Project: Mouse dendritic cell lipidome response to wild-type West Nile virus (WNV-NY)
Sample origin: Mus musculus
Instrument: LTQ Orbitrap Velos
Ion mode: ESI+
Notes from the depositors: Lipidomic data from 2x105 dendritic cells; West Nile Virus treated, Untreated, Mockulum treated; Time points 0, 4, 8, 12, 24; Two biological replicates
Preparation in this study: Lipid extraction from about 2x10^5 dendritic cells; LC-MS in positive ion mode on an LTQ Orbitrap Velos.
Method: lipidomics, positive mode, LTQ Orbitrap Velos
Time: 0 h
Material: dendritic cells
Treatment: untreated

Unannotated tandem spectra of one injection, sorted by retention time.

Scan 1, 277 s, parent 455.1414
MAJOR (above 30% of base peak): [281.306, 375.157, 437.282, 438.408]
MODERATE (10-30%): [264.331, 395.380, 397.440, 399.174, 420.430, 423.282]

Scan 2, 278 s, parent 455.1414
MAJOR (above 30% of base peak): [375.257, 437.371, 438.386]
MODERATE (10-30%): [351.211, 356.317, 395.203, 399.114, 409.437, 419.409, 420.270]

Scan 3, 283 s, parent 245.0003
MAJOR (above 30% of base peak): [147.080, 151.049, 162.986, 217.177, 227.148]
MODERATE (10-30%): [181.036, 187.067, 213.162, 216.216, 226.049]

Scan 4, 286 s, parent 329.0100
MAJOR (above 30% of base peak): [98.985, 116.054]
MODERATE (10-30%): [329.009]
MINOR (below 10%): [118.050, 174.994, 299.969]

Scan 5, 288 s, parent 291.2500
MAJOR (above 30% of base peak): [273.210, 274.169]
MODERATE (10-30%): [231.170, 245.290, 256.307, 259.075, 275.069]
MINOR (below 10%): [153.115, 235.234, 255.292]

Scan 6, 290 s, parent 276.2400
MAJOR (above 30% of base peak): [241.198, 259.208]
MODERATE (10-30%): [121.103, 135.118, 147.118, 149.134, 161.134, 163.150, 175.150]
MINOR (below 10%): [231.213]

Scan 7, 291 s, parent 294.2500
MAJOR (above 30% of base peak): [277.219]
MINOR (below 10%): [249.224, 259.209]

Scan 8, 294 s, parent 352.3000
MAJOR (above 30% of base peak): [194.140, 238.101, 294.198, 334.168, 335.171]
MODERATE (10-30%): [307.186]
MINOR (below 10%): [201.030, 289.287, 320.281, 324.139]

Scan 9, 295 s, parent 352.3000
MAJOR (above 30% of base peak): [194.054, 238.146, 294.297, 335.187]
MODERATE (10-30%): [224.117, 307.196, 334.230]
MINOR (below 10%): [289.198, 293.247, 336.053]

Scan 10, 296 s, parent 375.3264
MAJOR (above 30% of base peak): [172.078, 330.232]
MODERATE (10-30%): [155.053]
MINOR (below 10%): [358.313]

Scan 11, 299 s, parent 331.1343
MAJOR (above 30% of base peak): [175.009, 231.040, 275.043]
MINOR (below 10%): [101.061, 181.004, 227.058, 252.982]

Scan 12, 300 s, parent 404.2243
MAJOR (above 30% of base peak): [185.235, 341.294, 359.315, 360.167, 386.357, 387.331]
MODERATE (10-30%): [210.223, 323.271, 348.300, 376.187]

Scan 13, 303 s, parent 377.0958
MAJOR (above 30% of base peak): [377.095]
MODERATE (10-30%): [245.000, 321.032]
MINOR (below 10%): [91.055, 151.017, 163.017, 181.028, 223.054, 226.989, 241.065]

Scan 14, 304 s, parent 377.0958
MAJOR (above 30% of base peak): [321.041]
MODERATE (10-30%): [223.071, 279.075]
MINOR (below 10%): [215.127, 345.231, 359.268]

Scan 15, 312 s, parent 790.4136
MAJOR (above 30% of base peak): [184.205, 475.156, 483.907, 565.382, 745.203, 747.044, 771.172, 773.388]
MODERATE (10-30%): [474.504, 765.049]

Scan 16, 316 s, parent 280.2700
MAJOR (above 30% of base peak): [245.229, 263.240, 280.266]
MINOR (below 10%): [95.087, 109.102, 114.093, 123.118, 149.134, 165.165, 179.181]

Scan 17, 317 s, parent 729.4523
MAJOR (above 30% of base peak): [387.156]
MODERATE (10-30%): [278.216, 296.217, 331.090]
MINOR (below 10%): [279.223, 664.433, 711.406]

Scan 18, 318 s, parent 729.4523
MAJOR (above 30% of base peak): [387.225]
MODERATE (10-30%): [278.210, 296.305, 331.164]
MINOR (below 10%): [279.270, 343.100]

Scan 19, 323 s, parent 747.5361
MAJOR (above 30% of base peak): [691.458, 712.348, 718.779, 729.337, 730.406, 738.469]
MODERATE (10-30%): [184.104, 393.303, 704.434, 714.952]

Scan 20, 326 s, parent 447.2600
MAJOR (above 30% of base peak): [387.242, 388.206, 431.096]
MODERATE (10-30%): [391.275, 429.371, 430.284]
MINOR (below 10%): [289.148, 401.328, 409.219, 415.323]

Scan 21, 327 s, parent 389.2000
MAJOR (above 30% of base peak): [332.137, 333.139, 389.202]

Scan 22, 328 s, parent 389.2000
MAJOR (above 30% of base peak): [332.177, 333.132]
MODERATE (10-30%): [331.217]
MINOR (below 10%): [333.753]

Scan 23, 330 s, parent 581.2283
MAJOR (above 30% of base peak): [195.038]
MODERATE (10-30%): [116.969, 525.184]
MINOR (below 10%): [331.119, 393.091]

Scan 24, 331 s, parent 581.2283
MAJOR (above 30% of base peak): [195.000, 525.261]
MODERATE (10-30%): [563.302]

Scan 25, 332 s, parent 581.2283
MAJOR (above 30% of base peak): [194.940, 525.217]
MODERATE (10-30%): [563.462]

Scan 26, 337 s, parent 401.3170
MAJOR (above 30% of base peak): [301.218, 314.265, 324.235, 341.218, 355.305, 369.202, 383.232, 384.248]
MODERATE (10-30%): [296.315, 338.170]

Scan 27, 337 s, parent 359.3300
MAJOR (above 30% of base peak): [116.054, 341.214]
MODERATE (10-30%): [229.975, 290.228]
MINOR (below 10%): [119.978, 208.787, 253.202, 298.253, 301.220, 324.368]

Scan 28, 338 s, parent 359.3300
MAJOR (above 30% of base peak): [296.258, 314.220]
MODERATE (10-30%): [341.182]
MINOR (below 10%): [156.078, 278.270, 313.217, 342.198]

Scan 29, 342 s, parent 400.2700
MAJOR (above 30% of base peak): [299.144, 300.116, 323.104, 337.262, 355.177, 368.204, 382.310]
MODERATE (10-30%): [267.135, 326.386, 383.466]

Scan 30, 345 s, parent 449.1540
MAJOR (above 30% of base peak): [260.995, 337.027, 354.194, 393.090, 449.153]
MODERATE (10-30%): [355.196, 392.151]
MINOR (below 10%): [147.118, 165.032, 353.192]

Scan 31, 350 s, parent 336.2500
MAJOR (above 30% of base peak): [304.132, 318.254, 319.317, 336.245]
MODERATE (10-30%): [194.057, 224.226, 280.059, 291.317, 301.185, 317.316]

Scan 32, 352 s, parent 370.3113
MAJOR (above 30% of base peak): [203.125, 328.086]
MODERATE (10-30%): [112.070, 114.838, 123.836, 134.137, 144.897, 230.803, 291.131]

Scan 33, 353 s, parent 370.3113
MAJOR (above 30% of base peak): [294.348, 307.243, 325.218, 352.391, 353.346]
MODERATE (10-30%): [195.215, 296.303, 312.302, 328.245, 329.128]

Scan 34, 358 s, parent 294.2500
MAJOR (above 30% of base peak): [179.145, 277.219]
MODERATE (10-30%): [259.208]
MINOR (below 10%): [127.113, 151.113, 249.224]

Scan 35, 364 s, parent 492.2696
MAJOR (above 30% of base peak): [391.147, 447.211]
MODERATE (10-30%): [353.191]

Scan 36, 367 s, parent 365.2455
MAJOR (above 30% of base peak): [318.224, 334.209]
MODERATE (10-30%): [234.121]
MINOR (below 10%): [220.101, 318.826]

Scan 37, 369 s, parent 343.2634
MAJOR (above 30% of base peak): [109.102, 143.013, 180.140, 235.077, 240.235, 289.230, 311.131, 313.008, 325.042, 325.220]

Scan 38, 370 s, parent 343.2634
MAJOR (above 30% of base peak): [195.135, 243.150, 325.230]
MODERATE (10-30%): [208.136, 209.183, 271.322, 294.282, 311.213, 313.016, 326.227]

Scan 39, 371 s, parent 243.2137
MAJOR (above 30% of base peak): [145.136, 159.098, 161.106, 173.098, 187.095, 201.120, 215.144]
MODERATE (10-30%): [121.156, 131.003, 147.057]

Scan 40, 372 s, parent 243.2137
MAJOR (above 30% of base peak): [145.064, 159.083, 161.178, 173.129, 187.102, 215.181]
MODERATE (10-30%): [131.094, 147.093, 149.196, 225.143]

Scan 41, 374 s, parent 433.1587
MAJOR (above 30% of base peak): [433.158]
MODERATE (10-30%): [245.000, 377.095]
MINOR (below 10%): [147.118, 215.145, 223.054, 279.117, 321.032, 332.137, 388.201]

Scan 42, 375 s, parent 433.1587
MAJOR (above 30% of base peak): [279.105, 321.047, 377.094, 387.203, 388.210]
MODERATE (10-30%): [244.984]
MINOR (below 10%): [215.109, 223.044, 335.233]

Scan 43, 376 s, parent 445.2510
MAJOR (above 30% of base peak): [427.370, 429.146]
MODERATE (10-30%): [399.346, 400.348, 413.147, 428.169]
MINOR (below 10%): [341.076, 359.123, 382.353, 389.026]

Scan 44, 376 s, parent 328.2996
MAJOR (above 30% of base peak): [116.054]
MODERATE (10-30%): [98.985, 244.062, 285.774, 296.135]
MINOR (below 10%): [154.010, 234.043, 271.299, 303.807, 311.198]

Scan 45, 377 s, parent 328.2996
MAJOR (above 30% of base peak): [251.100, 253.022, 283.223, 310.245, 311.213]
MODERATE (10-30%): [175.061, 252.041, 292.264, 293.206, 296.247]

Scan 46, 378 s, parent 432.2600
MAJOR (above 30% of base peak): [245.000, 331.134, 377.095, 387.197]
MODERATE (10-30%): [147.118, 215.145, 279.117, 321.031]
MINOR (below 10%): [189.166, 223.054]

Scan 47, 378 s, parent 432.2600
MAJOR (above 30% of base peak): [377.070, 387.158]
MODERATE (10-30%): [279.079, 320.999]
MINOR (below 10%): [222.979, 244.923]

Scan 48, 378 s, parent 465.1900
MAJOR (above 30% of base peak): [331.134, 377.095, 433.158]
MODERATE (10-30%): [117.011, 175.017, 181.028, 369.185, 387.197]
MINOR (below 10%): [275.071, 321.032]

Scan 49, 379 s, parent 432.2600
MAJOR (above 30% of base peak): [377.131, 387.225]
MODERATE (10-30%): [321.052]
MINOR (below 10%): [279.125]

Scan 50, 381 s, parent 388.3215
MAJOR (above 30% of base peak): [332.137]
MODERATE (10-30%): [175.017, 279.235, 331.134]
MINOR (below 10%): [95.086, 231.081, 232.084, 261.224, 276.073, 278.252]

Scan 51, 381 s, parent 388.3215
MAJOR (above 30% of base peak): [278.257, 296.281, 332.156, 343.219]
MINOR (below 10%): [294.331, 325.295, 331.176]

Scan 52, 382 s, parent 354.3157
MAJOR (above 30% of base peak): [103.076, 285.012]
MINOR (below 10%): [119.072, 125.149, 163.134, 178.036, 196.122, 267.004, 319.308, 330.925]

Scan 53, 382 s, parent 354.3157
MAJOR (above 30% of base peak): [103.030, 175.040, 267.028, 309.215, 336.239, 337.190]
MODERATE (10-30%): [266.135, 296.206, 298.205, 339.103]

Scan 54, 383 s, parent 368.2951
MAJOR (above 30% of base peak): [323.308, 327.121, 350.330, 351.223]
MODERATE (10-30%): [267.176, 296.254, 308.258, 310.328, 336.254, 337.298]

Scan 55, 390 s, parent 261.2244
MAJOR (above 30% of base peak): [243.187]
MODERATE (10-30%): [135.019, 149.095, 163.122]
MINOR (below 10%): [147.079, 161.061, 173.157, 177.103, 187.087, 233.216]

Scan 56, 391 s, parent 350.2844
MAJOR (above 30% of base peak): [292.299, 305.234, 332.229, 333.240]
MODERATE (10-30%): [207.080, 233.169, 236.030, 250.163, 290.211, 318.241]

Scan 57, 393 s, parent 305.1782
MAJOR (above 30% of base peak): [288.199]
MINOR (below 10%): [245.156, 260.203, 273.115, 305.177]

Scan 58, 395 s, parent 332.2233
MAJOR (above 30% of base peak): [276.233, 287.305, 290.278, 314.288, 315.220]
MODERATE (10-30%): [175.219, 254.143, 255.113, 279.348, 300.210]

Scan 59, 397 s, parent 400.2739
MAJOR (above 30% of base peak): [299.204, 300.107, 323.070, 368.209, 382.430]
MODERATE (10-30%): [267.026, 337.319, 355.152, 383.290]
MINOR (below 10%): [200.123]

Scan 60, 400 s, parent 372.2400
MAJOR (above 30% of base peak): [354.300, 356.112]
MODERATE (10-30%): [151.067, 240.134, 309.279, 323.169, 327.224, 355.270]
MINOR (below 10%): [194.127, 223.155]

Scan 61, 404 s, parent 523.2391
MAJOR (above 30% of base peak): [465.231, 480.225, 481.246, 494.212, 505.242]
MODERATE (10-30%): [467.307, 478.373, 493.317, 504.599, 514.216]

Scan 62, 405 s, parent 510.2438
MAJOR (above 30% of base peak): [331.134, 387.197, 433.159, 465.185]
MODERATE (10-30%): [377.095, 409.122]
MINOR (below 10%): [369.186]

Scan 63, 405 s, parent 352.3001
MAJOR (above 30% of base peak): [99.131, 177.966, 185.038, 208.880, 247.172, 250.163, 320.723, 328.180]

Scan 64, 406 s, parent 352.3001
MAJOR (above 30% of base peak): [294.221, 334.254, 335.235]
MODERATE (10-30%): [275.150, 289.301, 306.289, 307.240, 317.253]
MINOR (below 10%): [320.289, 343.762]

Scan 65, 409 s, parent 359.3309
MAJOR (above 30% of base peak): [116.054, 229.976, 233.168, 287.215]
MODERATE (10-30%): [213.149, 214.154, 231.161, 232.165, 269.205, 286.213]

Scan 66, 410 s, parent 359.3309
MAJOR (above 30% of base peak): [287.182, 314.252, 341.225]
MODERATE (10-30%): [210.111, 240.170, 285.198, 286.192, 296.243, 327.178, 342.298]

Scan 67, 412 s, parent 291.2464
MAJOR (above 30% of base peak): [259.153, 273.262, 274.262]
MODERATE (10-30%): [179.149, 217.068, 229.258, 231.127, 245.228, 263.191]
MINOR (below 10%): [192.175]

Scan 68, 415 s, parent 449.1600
MAJOR (above 30% of base peak): [361.122, 389.117, 392.114, 393.117, 417.112]
MODERATE (10-30%): [329.096, 330.102, 357.091, 362.130, 391.112]

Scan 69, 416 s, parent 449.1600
MAJOR (above 30% of base peak): [392.132, 393.068]
MODERATE (10-30%): [391.110]

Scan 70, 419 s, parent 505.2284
MAJOR (above 30% of base peak): [473.381, 487.256, 488.372]
MODERATE (10-30%): [318.367, 428.382, 441.323, 442.318, 449.122, 459.291, 496.994]

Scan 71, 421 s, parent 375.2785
MAJOR (above 30% of base peak): [187.150, 311.240, 313.161, 315.236, 319.114, 329.252, 339.142, 357.152, 357.248]
MODERATE (10-30%): [108.045]

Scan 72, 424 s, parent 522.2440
MAJOR (above 30% of base peak): [451.169, 480.196]
MODERATE (10-30%): [387.197, 395.106, 433.159]

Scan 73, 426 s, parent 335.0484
MAJOR (above 30% of base peak): [83.047, 161.072, 240.963, 279.114, 303.190, 317.201]
MODERATE (10-30%): [239.147, 263.173, 299.255, 305.115]

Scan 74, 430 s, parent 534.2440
MAJOR (above 30% of base peak): [451.352, 465.350, 471.164, 476.388, 478.280, 489.040, 492.201, 506.268, 516.385, 517.376]

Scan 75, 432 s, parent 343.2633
MAJOR (above 30% of base peak): [181.093, 186.137, 294.225, 325.245]
MODERATE (10-30%): [164.125, 194.071, 290.280, 295.250]
MINOR (below 10%): [243.139, 326.200]

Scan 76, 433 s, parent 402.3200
MAJOR (above 30% of base peak): [325.226, 343.362, 357.321, 384.219, 385.301]
MODERATE (10-30%): [184.198, 278.346, 296.299, 321.362, 339.343]

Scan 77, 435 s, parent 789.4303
MAJOR (above 30% of base peak): [184.149, 261.244, 343.340, 521.429, 530.312, 568.293, 750.048, 757.682, 771.445, 772.546]

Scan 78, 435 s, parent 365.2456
MAJOR (above 30% of base peak): [318.243, 334.238]
MODERATE (10-30%): [221.128, 239.139, 250.144, 365.244]
MINOR (below 10%): [165.114, 207.112, 220.133, 222.136]

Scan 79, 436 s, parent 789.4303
MAJOR (above 30% of base peak): [343.114, 451.194, 745.389, 754.751, 768.187, 771.487, 772.545]
MODERATE (10-30%): [243.308, 433.437, 718.091]

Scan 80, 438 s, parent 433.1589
MAJOR (above 30% of base peak): [433.158]
MODERATE (10-30%): [245.000, 377.096]
MINOR (below 10%): [98.985, 147.118, 210.952, 215.145, 223.054, 279.117, 321.032]

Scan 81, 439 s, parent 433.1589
MAJOR (above 30% of base peak): [279.119, 320.981, 377.106]
MODERATE (10-30%): [215.108, 223.032, 244.994, 322.980, 388.301]
MINOR (below 10%): [335.186, 387.308]

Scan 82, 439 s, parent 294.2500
MAJOR (above 30% of base peak): [277.219]
MODERATE (10-30%): [259.208]
MINOR (below 10%): [147.118, 165.129, 231.213, 241.198, 249.224]

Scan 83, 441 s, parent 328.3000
MAJOR (above 30% of base peak): [98.985]
MODERATE (10-30%): [101.029, 116.054, 174.993, 261.842, 296.130, 328.295]
MINOR (below 10%): [97.946, 168.079]

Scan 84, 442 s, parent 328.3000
MAJOR (above 30% of base peak): [251.023, 252.034, 252.989, 283.191, 311.187]
MODERATE (10-30%): [174.998, 296.200]
MINOR (below 10%): [177.023, 293.195, 297.160]

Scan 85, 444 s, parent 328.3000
MAJOR (above 30% of base peak): [250.990, 251.998, 252.993, 311.223]
MODERATE (10-30%): [175.020, 268.257, 283.283, 310.257]
MINOR (below 10%): [265.289, 293.262]

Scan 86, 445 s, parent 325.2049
MAJOR (above 30% of base peak): [293.175]
MODERATE (10-30%): [307.231, 308.308]
MINOR (below 10%): [275.143, 290.306]

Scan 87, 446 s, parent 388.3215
MAJOR (above 30% of base peak): [332.137]
MODERATE (10-30%): [261.224, 278.250, 279.236, 331.135]
MINOR (below 10%): [123.118, 135.119, 175.018, 232.085, 243.212]

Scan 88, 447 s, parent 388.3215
MAJOR (above 30% of base peak): [278.198, 296.233, 343.229]
MODERATE (10-30%): [332.107]
MINOR (below 10%): [294.185, 325.247, 331.107, 371.248]

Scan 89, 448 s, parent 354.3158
MAJOR (above 30% of base peak): [103.074, 175.107, 267.080, 336.110, 337.275]
MODERATE (10-30%): [269.063, 291.257, 309.326, 319.176, 322.213]

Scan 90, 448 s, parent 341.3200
MAJOR (above 30% of base peak): [341.319]
MODERATE (10-30%): [287.224]
MINOR (below 10%): [92.099, 109.102, 110.999, 223.205, 281.175, 324.988]

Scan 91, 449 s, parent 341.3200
MAJOR (above 30% of base peak): [267.115, 269.214, 278.234, 295.279, 323.225]
MODERATE (10-30%): [241.247, 281.102, 285.089, 294.154, 324.134]

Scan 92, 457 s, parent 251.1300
MAJOR (above 30% of base peak): [177.033, 205.061, 219.137, 233.239]
MODERATE (10-30%): [148.998, 175.037, 195.061, 215.198, 223.103]
MINOR (below 10%): [209.126]

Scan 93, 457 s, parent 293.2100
MAJOR (above 30% of base peak): [247.208, 293.213]
MODERATE (10-30%): [275.222]
MINOR (below 10%): [127.113, 149.098, 163.113, 209.119, 229.197, 251.203, 276.207]

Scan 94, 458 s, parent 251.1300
MAJOR (above 30% of base peak): [176.993, 204.983, 219.085, 233.154]
MODERATE (10-30%): [149.029, 175.031, 195.078, 209.158, 215.190, 223.117]

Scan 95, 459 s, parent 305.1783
MAJOR (above 30% of base peak): [287.193]
MODERATE (10-30%): [151.049, 190.173, 245.166, 249.127, 259.261, 277.231, 288.279]
MINOR (below 10%): [191.177, 231.109]

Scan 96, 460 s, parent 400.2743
MAJOR (above 30% of base peak): [213.056, 214.060, 214.182, 339.304]
MODERATE (10-30%): [170.155]
MINOR (below 10%): [221.120, 223.925, 301.134, 366.852, 396.651]

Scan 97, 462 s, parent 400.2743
MAJOR (above 30% of base peak): [214.198, 300.223, 323.179, 339.333, 368.242, 382.253]
MODERATE (10-30%): [267.154, 299.184, 355.117, 383.278]

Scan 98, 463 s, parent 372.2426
MAJOR (above 30% of base peak): [326.738, 327.367, 354.400, 355.264, 356.094]
MODERATE (10-30%): [260.195, 309.262, 312.216, 323.247, 340.347]

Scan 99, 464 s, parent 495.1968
MAJOR (above 30% of base peak): [195.043, 439.132]
MODERATE (10-30%): [165.033, 495.195]
MINOR (below 10%): [245.096]

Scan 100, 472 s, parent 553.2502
MAJOR (above 30% of base peak): [495.258]
MODERATE (10-30%): [535.416, 536.449]
MINOR (below 10%): [294.349, 381.181, 463.434, 490.513, 494.326, 508.337, 521.468]
